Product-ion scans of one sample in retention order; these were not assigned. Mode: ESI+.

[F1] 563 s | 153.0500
very strong (60-100%): [121.0457]
strong (25-60%): [125.0862 135.0641]
medium (5-25%): [111.1272 139.0550]
weak (0-5%): [97.0910 122.9816 136.1223]

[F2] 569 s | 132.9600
very strong (60-100%): [88.9340]
strong (25-60%): [101.0377]
medium (5-25%): [87.0257 105.0461]
weak (0-5%): [88.0228 90.0673]

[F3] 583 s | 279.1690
very strong (60-100%): [166.0863]
medium (5-25%): [120.1037 233.1840 261.1595]
weak (0-5%): [149.0617 205.0333]

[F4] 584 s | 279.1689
very strong (60-100%): [166.1149]
medium (5-25%): [120.1455 233.2661 261.2419]
weak (0-5%): [149.1722 205.0814]

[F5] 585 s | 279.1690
very strong (60-100%): [166.1170]
medium (5-25%): [120.1610 205.0782 233.2373 261.2554]
weak (0-5%): [149.0580]

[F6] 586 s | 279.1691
very strong (60-100%): [86.1189 166.0964]
medium (5-25%): [120.1185 205.0139 233.2144 261.2244]
weak (0-5%): [149.0484]

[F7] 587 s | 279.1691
very strong (60-100%): [166.0838]
medium (5-25%): [120.0878 205.0442 233.1835 261.1737]
weak (0-5%): [149.0172]

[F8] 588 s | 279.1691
very strong (60-100%): [166.0836]
strong (25-60%): [86.1160]
medium (5-25%): [120.0881 204.9841 233.1855 261.2023]
weak (0-5%): [149.0347]

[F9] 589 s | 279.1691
very strong (60-100%): [166.0835]
medium (5-25%): [120.0867 205.0253 233.1898 261.1827]
weak (0-5%): [149.0325]

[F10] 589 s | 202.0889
very strong (60-100%): [185.0644]
medium (5-25%): [113.1046 139.0965 156.1047]

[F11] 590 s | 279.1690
very strong (60-100%): [166.0853]
medium (5-25%): [120.1130 205.0150 233.1913 261.2153]
weak (0-5%): [149.0509]

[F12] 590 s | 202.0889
very strong (60-100%): [185.0534]
medium (5-25%): [98.1019 113.0706 139.0906]
weak (0-5%): [156.0917]

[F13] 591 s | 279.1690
very strong (60-100%): [166.1234]
medium (5-25%): [120.0995 149.0537 204.9990 233.2100 261.1726]

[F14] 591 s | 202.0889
very strong (60-100%): [185.0886]
medium (5-25%): [98.1367 113.0721 139.0261 156.0963]

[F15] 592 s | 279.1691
very strong (60-100%): [166.1326]
medium (5-25%): [120.1366 149.0566 205.0414 233.1904 261.2260]

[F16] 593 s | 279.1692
very strong (60-100%): [166.1137]
medium (5-25%): [120.1366 149.0578 205.0996 233.2154 261.2165]

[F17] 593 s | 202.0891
very strong (60-100%): [185.0753]
medium (5-25%): [98.1292 113.0752 139.0595]
weak (0-5%): [156.1065]

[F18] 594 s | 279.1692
very strong (60-100%): [166.0903]
medium (5-25%): [149.0336 205.0139 233.1901 261.1872]
weak (0-5%): [120.0706]

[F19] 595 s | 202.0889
very strong (60-100%): [185.0536]
medium (5-25%): [98.1127 113.0504 139.0509]
weak (0-5%): [156.0845]

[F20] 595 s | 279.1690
very strong (60-100%): [166.1107]
medium (5-25%): [149.0623 205.0363 233.1713 261.1939]
weak (0-5%): [120.0939]

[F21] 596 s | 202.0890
very strong (60-100%): [185.0706]
medium (5-25%): [98.1281 113.0698 139.0629 156.1004]
weak (0-5%): [184.1989]

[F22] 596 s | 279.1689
very strong (60-100%): [166.1395]
medium (5-25%): [120.1634 149.0762 205.0614 233.2207 261.2169]
weak (0-5%): [201.0576 247.0481]

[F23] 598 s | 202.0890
very strong (60-100%): [185.0540]
medium (5-25%): [98.1246 113.1113 139.0820 142.1487]
weak (0-5%): [156.0936 184.1025]

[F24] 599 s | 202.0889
very strong (60-100%): [185.0815]
strong (25-60%): [142.1630]
medium (5-25%): [98.1342 113.0820 139.0680 184.1921]
weak (0-5%): [156.0981]

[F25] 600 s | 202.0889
very strong (60-100%): [142.1651 185.0260]
medium (5-25%): [113.0710 139.0326 184.1757]
weak (0-5%): [156.0777]

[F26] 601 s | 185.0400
very strong (60-100%): [139.0475]
strong (25-60%): [167.0286]
medium (5-25%): [125.0837]

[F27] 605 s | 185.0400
very strong (60-100%): [139.0852]
strong (25-60%): [167.0639]
medium (5-25%): [125.0920]

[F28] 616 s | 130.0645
very strong (60-100%): [84.0872]
strong (25-60%): [87.0527]
medium (5-25%): [85.0875 99.1087 101.0830 112.1041 113.1513]
weak (0-5%): [70.1044]

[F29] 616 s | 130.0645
very strong (60-100%): [84.0716]
strong (25-60%): [74.0620 86.9905]
medium (5-25%): [86.0517 98.1191 113.0173]
weak (0-5%): [100.1361 101.1168]

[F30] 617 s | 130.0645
very strong (60-100%): [84.0706]
strong (25-60%): [86.9571]
medium (5-25%): [85.1032 86.0753 88.0942 98.1372 99.1134 101.1236 102.0916 113.1361]

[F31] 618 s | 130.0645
very strong (60-100%): [84.0477]
strong (25-60%): [74.0966 87.0762]
medium (5-25%): [85.0743 86.0785 88.0887 99.0746 102.0324 113.1022]
weak (0-5%): [101.0936]

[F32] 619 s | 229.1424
very strong (60-100%): [211.1535]
strong (25-60%): [129.1038 147.0739]
medium (5-25%): [111.0852 193.1035 197.0537]
weak (0-5%): [83.1078 101.1208 187.1430 201.1383]

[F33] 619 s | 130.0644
very strong (60-100%): [74.1081 87.1205]
strong (25-60%): [112.0981 113.1194]
medium (5-25%): [85.1007 88.1181 98.0919 101.1413]
weak (0-5%): [100.0459 127.1193]

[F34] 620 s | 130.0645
very strong (60-100%): [84.0480]
strong (25-60%): [87.0397]
medium (5-25%): [85.0981 85.9952 99.0739 101.0662 112.0513]
weak (0-5%): [103.0199]

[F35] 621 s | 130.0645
very strong (60-100%): [84.0921]
strong (25-60%): [74.0771 87.0319 112.0822]
medium (5-25%): [99.0792 101.1380 113.1479]
weak (0-5%): [58.0501]

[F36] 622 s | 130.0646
very strong (60-100%): [74.0395 86.9628 102.1421]
strong (25-60%): [85.0244 86.0802 113.1458]
medium (5-25%): [70.1005 99.0730 103.0585 115.0062]

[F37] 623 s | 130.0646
very strong (60-100%): [84.0851]
strong (25-60%): [86.9739]
medium (5-25%): [74.0680 85.0530 86.0260 98.0477 99.0270 113.1136]
weak (0-5%): [101.0761 103.1435]

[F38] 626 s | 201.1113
very strong (60-100%): [129.0883 183.0732]
strong (25-60%): [111.0932]
medium (5-25%): [101.1065 147.1084 159.1732 169.0392 173.1305]
weak (0-5%): [145.1056 155.0376]

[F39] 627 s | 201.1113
very strong (60-100%): [129.0817 183.1164]
strong (25-60%): [111.1321]
medium (5-25%): [147.1017 169.1227]
weak (0-5%): [145.1584]

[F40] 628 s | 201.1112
very strong (60-100%): [129.0833 183.0999]
strong (25-60%): [111.0815]
medium (5-25%): [147.0691 169.1308 173.1781]
weak (0-5%): [157.0945 159.0559]

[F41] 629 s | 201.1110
very strong (60-100%): [129.0976 183.1186]
strong (25-60%): [111.0682]
medium (5-25%): [147.0734 173.1910]
weak (0-5%): [145.0745 159.1640 169.1633]

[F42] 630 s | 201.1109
very strong (60-100%): [129.1038 183.1106]
strong (25-60%): [111.0665]
medium (5-25%): [147.0417 159.0983 169.1503 173.1778]
weak (0-5%): [101.1348 145.1597 184.2141]

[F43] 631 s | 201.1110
very strong (60-100%): [129.0787 183.0951]
strong (25-60%): [111.0578]
medium (5-25%): [147.1059 169.1036 173.0935]
weak (0-5%): [145.1569 157.0927]

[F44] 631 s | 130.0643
very strong (60-100%): [84.0966]
strong (25-60%): [86.9935]
medium (5-25%): [86.0884 98.0668 102.0756]
weak (0-5%): [70.0856 101.0864]

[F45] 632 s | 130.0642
very strong (60-100%): [87.0964 112.0732]
medium (5-25%): [115.0977]
weak (0-5%): [99.0835 101.0819]

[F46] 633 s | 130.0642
very strong (60-100%): [84.0312]
medium (5-25%): [85.0872 86.1087 87.0679 88.0114]
weak (0-5%): [113.1543]

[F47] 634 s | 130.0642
very strong (60-100%): [84.0796]
strong (25-60%): [102.1337]
medium (5-25%): [87.0137 88.0776 112.0578]
weak (0-5%): [103.1282 116.1273]

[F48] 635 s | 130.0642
very strong (60-100%): [84.1136]
medium (5-25%): [86.0444 87.0220 102.0937 103.0400 113.0995]
weak (0-5%): [56.0851 85.0428]

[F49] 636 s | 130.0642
very strong (60-100%): [87.0917]
strong (25-60%): [85.1060 113.1146]
medium (5-25%): [103.1395 128.1304]
weak (0-5%): [71.0758 94.1190]

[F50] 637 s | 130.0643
very strong (60-100%): [84.1160]
strong (25-60%): [87.0912]
medium (5-25%): [102.1017]

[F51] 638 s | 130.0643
very strong (60-100%): [84.0905]
medium (5-25%): [85.0526 86.0016 87.0904 99.0596 112.1263]
weak (0-5%): [98.1195 103.0760]

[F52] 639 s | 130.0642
very strong (60-100%): [84.0783]
strong (25-60%): [87.0385]
medium (5-25%): [85.0369 86.1132 88.0753 102.1401 112.1307 113.1035]
weak (0-5%): [100.0572 103.0913]

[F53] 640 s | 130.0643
very strong (60-100%): [84.0787]
medium (5-25%): [74.0635 85.0924 86.0978 87.0296 102.0933 112.0959]
weak (0-5%): [101.0839]

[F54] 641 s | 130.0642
very strong (60-100%): [84.0922]
strong (25-60%): [87.1106]
medium (5-25%): [98.1354 99.1023]

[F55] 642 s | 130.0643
very strong (60-100%): [84.0935]
strong (25-60%): [87.0220]
medium (5-25%): [86.1146 102.0917 103.1258 112.1401 113.0989]

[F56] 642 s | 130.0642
very strong (60-100%): [86.9911 102.1314]
strong (25-60%): [85.0667 86.0923 98.0422]
medium (5-25%): [58.0493 99.0637 100.0809]
weak (0-5%): [72.0922]

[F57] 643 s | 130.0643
very strong (60-100%): [84.0838]
medium (5-25%): [74.0957 85.1058 86.9636 98.1018 99.0503 102.0784 113.1075]

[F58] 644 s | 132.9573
very strong (60-100%): [88.9935 105.0565]
strong (25-60%): [101.0509]
medium (5-25%): [87.0448]
weak (0-5%): [88.0528]

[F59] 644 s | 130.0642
very strong (60-100%): [84.0517]
strong (25-60%): [86.9690]
medium (5-25%): [85.1214 86.1110 99.0853 102.0874 112.0861 113.0653]

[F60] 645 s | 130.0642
very strong (60-100%): [84.0532]
strong (25-60%): [87.0499]
medium (5-25%): [74.0883 86.0584 98.1180 99.1061 102.1103]
weak (0-5%): [113.1100]

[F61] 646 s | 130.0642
very strong (60-100%): [84.1071]
strong (25-60%): [87.1075 102.1256]
medium (5-25%): [85.1174 86.0363 88.0495 99.0848]

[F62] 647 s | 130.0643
very strong (60-100%): [84.1171]
strong (25-60%): [87.0080]
medium (5-25%): [74.0298 86.0413 88.1139 112.1350 113.1508]
weak (0-5%): [103.1082]

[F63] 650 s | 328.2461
very strong (60-100%): [269.2749]
medium (5-25%): [149.1777 167.1893]

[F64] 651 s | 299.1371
very strong (60-100%): [271.1953]
strong (25-60%): [284.1869]
medium (5-25%): [226.1254 239.1857 240.1651 254.1820 255.1976 257.1919 281.2222 282.1796]

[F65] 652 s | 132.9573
very strong (60-100%): [89.0067 105.1061]
strong (25-60%): [101.0595]
medium (5-25%): [87.0335 88.0506]
weak (0-5%): [115.0897]

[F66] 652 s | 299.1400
very strong (60-100%): [271.2295]
strong (25-60%): [284.2094]
medium (5-25%): [226.1847 239.1913 240.2047 254.2268 255.2438 257.2236 281.2727 282.2127]

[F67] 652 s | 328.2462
very strong (60-100%): [269.2220]
medium (5-25%): [149.1118 167.1642]
weak (0-5%): [310.2661]

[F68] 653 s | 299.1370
very strong (60-100%): [271.2415]
strong (25-60%): [284.2441]
medium (5-25%): [226.2211 239.2077 240.2223 254.2536 255.2720 257.2509 272.2572 282.2312]

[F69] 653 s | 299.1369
very strong (60-100%): [271.2353]
strong (25-60%): [284.1967]
medium (5-25%): [226.1948 239.2051 240.2027 254.2219 255.2358 257.2292 272.2375 282.2254]

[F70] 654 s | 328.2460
very strong (60-100%): [269.1922]
medium (5-25%): [149.1264 167.1060]
weak (0-5%): [283.2366 310.3146]

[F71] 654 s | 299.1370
very strong (60-100%): [271.2047]
strong (25-60%): [284.2075]
medium (5-25%): [239.1457 240.1729 254.2083 255.2422 257.1956 272.2028 281.2255 282.1929]

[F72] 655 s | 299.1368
very strong (60-100%): [271.1757]
strong (25-60%): [284.1960]
medium (5-25%): [226.1569 239.1782 240.1540 254.1833 255.1924 257.1665 281.2365 282.1800]

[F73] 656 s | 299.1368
very strong (60-100%): [271.2018]
strong (25-60%): [284.1978]
medium (5-25%): [226.1469 239.1552 240.1824 254.1707 255.2321 257.1776 281.2234 282.1886]

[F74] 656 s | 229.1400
very strong (60-100%): [211.1323]
strong (25-60%): [129.0930 147.0939]
medium (5-25%): [83.0781 111.1220 141.0707 187.1624 193.0902 197.1256 201.1578]

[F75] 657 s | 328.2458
very strong (60-100%): [269.2523]
medium (5-25%): [149.1463 167.1455]
weak (0-5%): [310.2899]

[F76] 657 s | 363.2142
very strong (60-100%): [309.2916 327.3103 345.2881]
strong (25-60%): [267.2749]
medium (5-25%): [121.0804 251.1946 269.2768 281.2681 291.2815 297.2791]

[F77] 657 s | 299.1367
very strong (60-100%): [271.1938]
strong (25-60%): [284.1772]
medium (5-25%): [226.1360 239.2008 240.1553 254.1898 255.2049 257.1776 281.2248 282.1644]

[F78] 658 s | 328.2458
very strong (60-100%): [269.2075]
medium (5-25%): [149.1397 167.1528]
weak (0-5%): [283.1165 310.2956]

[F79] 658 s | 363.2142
very strong (60-100%): [327.3131]
strong (25-60%): [267.2677 309.2744 345.3085]
medium (5-25%): [121.1027 249.1990 269.2545 281.2612 291.2792 297.2584]

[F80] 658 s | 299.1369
very strong (60-100%): [271.2299]
strong (25-60%): [284.2083]
medium (5-25%): [239.1967 240.1716 254.2548 255.2670 257.2350 272.2135 281.2737 282.2053]

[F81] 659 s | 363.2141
very strong (60-100%): [309.2657 327.3004]
strong (25-60%): [267.2316 345.2856]
medium (5-25%): [121.0978 241.2212 269.2459 281.2568 291.2278 297.2509]

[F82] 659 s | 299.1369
very strong (60-100%): [271.2363]
strong (25-60%): [284.2045]
medium (5-25%): [239.1718 240.2107 254.1981 255.2377 257.1820 272.2278 281.2831 282.2039]

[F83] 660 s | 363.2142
very strong (60-100%): [327.3156 345.3220]
strong (25-60%): [267.2932 309.3000]
medium (5-25%): [121.1451 249.2322 269.3127 281.2857 291.2701 297.2867]

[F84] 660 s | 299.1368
very strong (60-100%): [271.2310]
medium (5-25%): [226.1689 239.1920 240.1927 254.2084 255.2373 257.2350 281.2800 282.2217 284.2265]

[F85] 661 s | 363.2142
very strong (60-100%): [327.3025]
strong (25-60%): [267.2417 309.2808 345.2854]
medium (5-25%): [121.1131 281.2490 285.2855 291.2711 297.2503 315.3008]

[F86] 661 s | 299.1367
very strong (60-100%): [271.2162]
medium (5-25%): [226.1498 239.2056 240.1749 254.1789 255.2038 257.1869 281.2669 282.2024 284.1489]

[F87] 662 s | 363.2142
very strong (60-100%): [327.3399]
strong (25-60%): [267.2546 309.3322 345.3220]
medium (5-25%): [121.1253 241.2349 269.3155 281.2881 291.2968 297.2890]

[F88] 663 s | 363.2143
very strong (60-100%): [309.2841 327.3140]
strong (25-60%): [267.2508 345.3262]
medium (5-25%): [121.1224 251.2138 269.2662 281.2877 291.2752 297.2801]

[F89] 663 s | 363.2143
very strong (60-100%): [309.2746 327.2812 345.2886]
strong (25-60%): [267.2274]
medium (5-25%): [121.1104 269.2424 281.2409 291.2316 297.2831 315.2614]

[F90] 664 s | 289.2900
very strong (60-100%): [106.1273]
strong (25-60%): [88.0773]
medium (5-25%): [107.0918 270.3355 271.3180]

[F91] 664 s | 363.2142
very strong (60-100%): [309.3063 327.2965]
strong (25-60%): [267.2870 345.3354]
medium (5-25%): [121.1217 251.2469 269.3163 281.2830 291.2941 297.3222]

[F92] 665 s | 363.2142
very strong (60-100%): [309.2882 327.2972]
strong (25-60%): [267.2565 345.3058]
medium (5-25%): [121.1033 249.2509 269.2812 281.2695 291.2742 297.2931]

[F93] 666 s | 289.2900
very strong (60-100%): [106.1411]
strong (25-60%): [88.0943]
medium (5-25%): [102.1318 107.1316]
weak (0-5%): [89.1100]

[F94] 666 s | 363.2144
very strong (60-100%): [327.3331 345.3448]
strong (25-60%): [267.2740 309.3187]
medium (5-25%): [121.1064 241.2534 269.2974 281.2933 291.3025 297.3147]

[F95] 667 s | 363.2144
very strong (60-100%): [309.2919 327.2762 345.2892]
strong (25-60%): [267.2264]
medium (5-25%): [121.1569 249.2300 269.2654 281.2619 291.2632 297.2547]

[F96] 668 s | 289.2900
very strong (60-100%): [107.1330]
medium (5-25%): [104.1448]
weak (0-5%): [257.2488]

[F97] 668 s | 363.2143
very strong (60-100%): [309.3015 327.2991 345.3272]
strong (25-60%): [267.2632 297.2687]
medium (5-25%): [121.1225 251.2098 269.2902 281.2657 291.2867]

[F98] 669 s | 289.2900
very strong (60-100%): [88.1073 271.3386]
medium (5-25%): [89.0685 107.1279]
weak (0-5%): [85.1106]

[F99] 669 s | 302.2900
very strong (60-100%): [201.1333 285.2440]
strong (25-60%): [132.1073 202.1341]
medium (5-25%): [104.0735 131.0829 173.1259 183.1321 228.2400 246.2850]

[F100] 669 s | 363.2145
very strong (60-100%): [327.2910]
strong (25-60%): [267.2729 309.2877 345.3191]
medium (5-25%): [121.1240 251.2226 269.2503 281.2760 291.2716 297.2775]

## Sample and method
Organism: Homo sapiens
Mass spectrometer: LTQ Orbitrap Velos (Thermo Scientific)
Preparation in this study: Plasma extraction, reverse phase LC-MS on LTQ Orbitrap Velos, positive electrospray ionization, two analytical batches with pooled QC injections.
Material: maternal plasma
Dataset: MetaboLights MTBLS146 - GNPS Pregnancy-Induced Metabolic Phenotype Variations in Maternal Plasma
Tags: Homo sapiens
Repository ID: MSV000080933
